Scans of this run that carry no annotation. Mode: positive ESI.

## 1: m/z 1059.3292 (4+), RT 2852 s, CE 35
1961.460,100.0 | 1978.754,39.7 | 1987.900,29.6 | 1933.214,26.5 | 1966.264,24.7
1996.195,21.3 | 1965.326,20.8 | 1956.699,19.0 | 1994.595,17.7 | 1991.233,17.5
1923.291,13.8 | 1829.095,12.1 | 1973.735,12.0 | 1963.748,12.0 | 1998.389,11.9
1972.291,11.6 | 1872.845,9.3 | 1921.322,9.1

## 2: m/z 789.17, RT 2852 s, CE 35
743.009,100.0 | 743.815,62.8 | 780.433,59.9 | 542.479,55.6 | 283.178,27.5
779.621,25.7 | 505.434,21.3 | 647.567,16.2 | 684.874,13.2 | 673.128,11.7
394.086,9.9 | 677.203,9.5 | 611.295,8.4 | 667.463,5.5

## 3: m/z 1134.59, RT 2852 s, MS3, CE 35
457.396,100.0 | 392.343,92.4

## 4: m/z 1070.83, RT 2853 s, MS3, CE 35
972.765,100.0 | 566.011,7.2

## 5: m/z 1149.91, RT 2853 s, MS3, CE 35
898.827,100.0 | 368.855,99.9

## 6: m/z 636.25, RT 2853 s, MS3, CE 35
432.524,100.0

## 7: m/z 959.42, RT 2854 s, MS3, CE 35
667.516,100.0

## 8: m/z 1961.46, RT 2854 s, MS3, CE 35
1951.858,100.0 | 1784.098,50.1 | 1943.215,40.3 | 1940.349,34.1 | 1862.461,30.8
1873.677,30.1 | 1878.173,29.3 | 1914.550,22.8 | 1762.958,22.2 | 1900.339,20.9
1892.093,19.7 | 1924.866,19.6 | 1936.277,19.1 | 1909.799,18.8 | 1941.803,18.0
1919.099,17.2 | 1800.148,16.6 | 1926.857,16.1

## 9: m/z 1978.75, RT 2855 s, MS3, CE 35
1943.902,100.0 | 1956.323,89.6 | 1973.866,41.9 | 1913.733,31.7 | 1974.960,26.8
1948.552,21.7 | 1968.541,21.6 | 1971.074,19.3 | 1953.874,19.0 | 1902.307,16.6
1926.631,12.7 | 1843.867,12.5 | 1932.674,12.4 | 1922.340,12.0 | 1885.975,11.3
1905.436,11.3 | 1943.244,9.8 | 1976.445,9.7

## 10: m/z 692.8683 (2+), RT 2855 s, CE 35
920.569,100.0 | 991.634,34.4 | 1090.604,22.8 | 465.172,19.3 | 394.141,16.3
295.186,10.6 | 437.321,8.6 | 460.864,6.5 | 921.591,4.8 | 267.224,4.0
318.104,3.4 | 676.441,3.3 | 496.446,3.1 | 420.312,2.9 | 1034.529,2.6
349.219,2.2 | 1181.649,2.2

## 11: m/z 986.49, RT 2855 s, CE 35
969.843,100.0 | 968.328,91.0 | 957.784,66.9 | 965.710,43.6 | 941.383,29.2
929.447,27.3 | 881.984,26.4 | 865.398,25.7 | 959.213,23.0 | 938.207,22.9
870.621,19.7 | 890.909,16.5 | 725.223,14.3 | 793.021,13.5 | 787.144,13.4
742.346,12.6 | 918.305,12.3 | 879.654,12.1

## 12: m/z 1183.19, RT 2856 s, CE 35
930.498,100.0 | 980.049,20.4 | 905.561,19.2 | 1164.719,18.8 | 1136.897,13.8
1094.798,12.0 | 1063.514,7.7 | 616.235,6.7 | 377.411,4.6 | 459.218,4.6

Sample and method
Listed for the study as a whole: food metagenome, blank sample
MS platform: LTQ-FT (Thermo Fisher Scientific)
This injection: organism: food metagenome; food: Cheese (Parmesan)
Dataset: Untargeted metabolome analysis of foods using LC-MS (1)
